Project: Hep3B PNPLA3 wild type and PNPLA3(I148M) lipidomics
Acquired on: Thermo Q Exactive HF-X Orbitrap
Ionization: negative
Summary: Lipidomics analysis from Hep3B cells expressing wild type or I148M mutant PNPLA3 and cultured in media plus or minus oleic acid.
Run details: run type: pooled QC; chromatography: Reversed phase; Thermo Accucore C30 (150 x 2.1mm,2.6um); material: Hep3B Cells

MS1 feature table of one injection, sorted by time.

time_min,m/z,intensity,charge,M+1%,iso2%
8.95,481.3321,1.1e5,-,-,-
8.95,895.5497,1.1e5,1,68,-
8.95,453.4308,1.1e5,-,-,-
8.95,1017.4620,9.7e4,-,-,-
8.95,207.0881,7.3e4,-,-,-
8.95,233.9302,7.1e4,-,-,-
8.95,224.8798,6.8e4,-,-,-
8.95,242.1758,5.8e4,-,-,-
8.95,923.4971,5.5e4,-,-,-
8.95,211.0971,5.3e4,-,-,-
8.95,329.2330,4.8e4,-,-,-
8.95,356.1439,4.8e4,-,-,-
8.95,203.0596,4.8e4,-,-,-
8.95,285.2069,4.6e4,-,-,-
8.95,212.8812,4.1e4,-,-,-
8.96,811.5822,2.8e5,1,60,-
8.96,787.5219,2.6e5,1,53,22
8.96,796.5902,1.5e5,1,71,-
8.96,552.4629,1.5e5,1,33,-
8.96,794.5539,1.2e5,-,-,-
8.96,1494.0542,1.1e5,1,58,-
8.96,727.5997,1.0e5,-,-,-
8.96,744.5960,1.0e5,-,-,-
8.96,221.1543,9.9e4,-,-,-
8.96,760.5136,8.3e4,-,-,-
8.96,595.3245,8.3e4,-,-,-
8.96,280.9829,7.3e4,-,-,-
8.96,294.1790,7.2e4,-,-,-
8.96,229.1441,5.5e4,-,-,-
8.98,720.4925,1.1e5,-,-,-
8.98,843.5039,7.2e4,-,-,-
8.98,1257.7309,6.7e4,-,-,-
8.98,849.4942,4.4e4,-,-,-
8.99,857.5198,8.7e4,-,-,-
8.99,956.5609,7.4e4,-,-,-
9.01,221.8784,4.8e4,-,-,-
9.02,1066.6530,5.8e4,1,81,-
9.02,520.9096,4.1e4,-,-,-
9.04,1354.7836,9.6e4,1,70,-
9.06,813.4917,9.6e4,1,59,-
9.06,387.1027,4.6e4,-,-,-
9.06,758.5421,4.4e4,-,-,-
9.06,834.5104,4.2e4,-,-,-
9.06,297.0591,3.9e4,-,-,-
9.07,858.5279,5.1e4,-,-,-
9.07,804.5763,3.8e4,-,-,-
9.07,227.9814,3.8e4,-,-,-
9.10,718.5744,1.1e5,-,-,-
9.10,815.5614,7.3e4,-,-,-
9.10,348.9539,4.0e4,-,-,-
9.12,806.4975,3.2e5,1,40,-
9.12,804.5186,5.7e4,-,-,-
9.13,869.5189,3.0e5,1,52,-
9.13,730.4665,4.5e4,-,-,-
9.13,820.5658,4.2e4,-,-,-
9.15,663.4801,8.8e4,-,-,-
9.15,926.4611,5.8e4,-,-,-
9.15,783.5190,4.8e4,-,-,-
9.15,691.5550,4.0e4,-,-,-
9.16,704.4661,2.2e5,1,56,20
9.16,767.4874,1.2e5,1,58,-
9.16,718.4672,4.6e4,-,-,-
9.18,842.5550,7.3e4,-,-,-
9.18,717.5355,4.9e4,-,-,-
9.19,790.4853,2.5e5,1,42,-
9.19,814.5404,2.0e5,1,31,-
9.19,807.5114,9.1e4,-,-,-
9.19,858.4730,8.4e4,1,52,-
9.19,943.4959,7.7e4,-,-,-
9.19,859.5295,5.5e4,-,-,-
9.19,242.9943,4.6e4,-,-,-
9.19,749.5650,3.9e4,-,-,-
9.21,701.5841,2.9e5,1,48,-
9.21,662.4762,2.5e5,-,-,-
9.21,749.5984,2.0e5,1,49,-
9.21,875.5070,8.7e4,-,-,-
9.21,792.5393,7.6e4,-,-,-
9.21,1011.4822,4.9e4,-,-,-
9.21,719.5727,4.3e4,-,-,-
9.22,795.5873,2.7e5,-,-,-
9.22,784.5196,5.6e4,-,-,-
9.22,745.9140,4.5e4,-,-,-
9.22,852.4563,4.5e4,-,-,-
9.22,1424.0494,4.4e4,-,-,-
9.22,269.2121,4.3e4,-,-,-
9.24,769.5054,1.7e5,-,-,-
9.24,716.5322,1.2e5,-,-,-
9.24,775.6175,5.8e4,-,-,-
9.24,844.5689,4.5e4,-,-,-
9.25,802.4640,1.0e5,1,42,-
9.25,794.5551,8.1e4,-,-,-
9.25,1446.1026,5.8e4,-,-,-
9.25,745.1741,5.3e4,-,-,-
9.25,1079.4716,4.3e4,-,-,-
9.27,868.5711,6.2e4,1,70,-
9.27,863.5036,5.1e4,-,-,-
9.27,218.8774,4.2e4,-,-,-
9.28,634.4452,1.0e5,1,54,-
9.28,486.9965,4.2e4,-,-,-
9.28,311.2226,4.0e4,-,-,-
9.30,794.5031,4.3e4,-,-,-
9.31,898.5606,2.9e5,1,58,20
9.31,657.4981,1.3e5,-,-,-
9.31,559.4003,7.4e4,-,-,-
9.31,679.4729,4.7e4,-,-,-
9.31,731.4875,3.9e4,-,-,-
9.34,1054.6525,2.2e5,1,61,21
9.34,678.4712,6.4e4,-,-,-
9.34,401.0825,4.2e4,-,-,-
9.36,756.4825,6.4e4,-,-,-
9.36,271.2279,4.2e4,-,-,-
9.37,831.5034,8.0e4,1,70,-
9.37,818.5075,5.3e4,-,-,-
9.37,359.0707,5.0e4,-,-,-
9.37,889.5208,4.5e4,-,-,-
9.37,446.9056,4.2e4,-,-,-
9.39,916.5327,8.7e4,1,58,-
9.40,940.5664,2.7e5,1,51,23
9.40,949.5067,2.1e5,1,53,-
9.40,839.5050,1.1e5,1,57,-
9.40,1017.4941,7.4e4,-,-,-
9.40,1287.7417,7.2e4,1,80,-
9.40,383.3530,4.5e4,-,-,-
9.40,748.8836,4.0e4,-,-,-
9.43,804.5204,2.4e5,1,55,-
9.43,810.5047,1.0e5,-,-,-
9.43,924.5751,9.0e4,-,-,-
9.43,946.4596,4.8e4,-,-,-
9.45,851.5543,9.9e4,-,-,-
9.45,730.4667,6.0e4,-,-,-
9.46,836.5456,3.3e5,1,50,-
9.46,742.5487,2.2e5,1,47,-
9.46,866.5163,1.2e5,1,53,-
9.46,918.5460,8.6e4,-,-,-
9.46,952.4758,7.8e4,1,65,-
9.46,787.5325,4.6e4,-,-,-
9.46,1014.4463,4.2e4,-,-,-
9.48,688.4910,3.4e5,1,41,14
9.48,754.5039,1.3e5,1,51,-
9.48,771.5671,8.7e4,1,52,-
9.48,885.4917,7.4e4,-,-,-
9.49,813.5442,6.7e4,-,-,-
9.49,878.4711,6.6e4,-,-,-
9.49,682.6188,4.9e4,-,-,-
9.49,925.5796,4.6e4,-,-,-
9.49,356.1441,4.6e4,-,-,-
9.49,748.1353,4.5e4,-,-,-
9.49,752.5256,4.1e4,-,-,-
9.51,738.5094,8.4e4,-,-,-
9.51,786.5298,7.2e4,-,-,-
9.51,250.9644,4.2e4,-,-,-
9.51,1043.5083,4.1e4,-,-,-
9.52,884.4883,1.2e5,-,-,-
9.52,748.5923,7.0e4,-,-,-
9.52,369.3373,5.4e4,-,-,-
9.54,975.5230,1.0e5,1,49,-
9.54,297.1620,4.5e4,-,-,-
9.55,608.4510,5.7e4,-,-,-
9.55,540.4632,4.3e4,-,-,-
9.55,1363.0360,3.8e4,-,-,-
9.57,706.4664,1.4e5,1,37,-
9.57,680.4661,1.2e5,1,48,-
9.57,329.2331,4.0e4,-,-,-
9.58,721.5504,2.4e5,1,49,16
9.58,896.4673,8.4e4,-,-,-
9.58,890.4489,6.4e4,-,-,-
9.60,828.4795,2.2e5,1,44,-
9.60,804.5309,2.2e5,-,-,-
9.60,874.4833,5.5e4,-,-,-
9.60,958.4376,5.0e4,-,-,-
9.61,733.5035,2.2e5,1,48,-
9.61,869.5196,1.1e5,1,45,-
9.61,652.4557,1.1e5,-,-,-
9.61,666.4929,4.7e4,-,-,-
9.63,778.4639,6.7e4,-,-,-
9.63,895.5363,4.1e4,-,-,-
9.63,314.1120,4.1e4,-,-,-
9.64,979.4943,4.5e4,-,-,-
9.64,730.5038,3.9e4,-,-,-
9.66,842.5162,3.3e5,1,54,16
9.67,910.5032,1.4e5,-,-,-
9.67,214.4780,8.5e4,-,-,-
9.69,854.4963,1.6e5,1,49,-
9.69,715.5104,1.2e5,-,-,-
9.69,239.0593,7.9e4,-,-,-
9.69,1019.2226,6.7e4,1,96,-
9.69,775.6168,6.4e4,-,-,-
9.69,960.5184,5.7e4,-,-,-
9.70,952.2351,2.5e5,1,81,55
9.70,951.2348,2.4e5,-,-,-
9.70,892.5314,1.5e5,1,61,-
9.70,978.4919,7.2e4,-,-,-
9.70,271.2278,4.8e4,-,-,-
9.70,230.9858,3.8e4,-,-,-
9.72,223.0281,8.4e4,-,-,-
9.72,901.5045,8.0e4,-,-,-
9.72,481.4625,7.3e4,-,-,-
9.72,742.5467,7.0e4,-,-,-
9.72,871.5348,6.5e4,-,-,-
9.72,798.6020,4.6e4,-,-,-
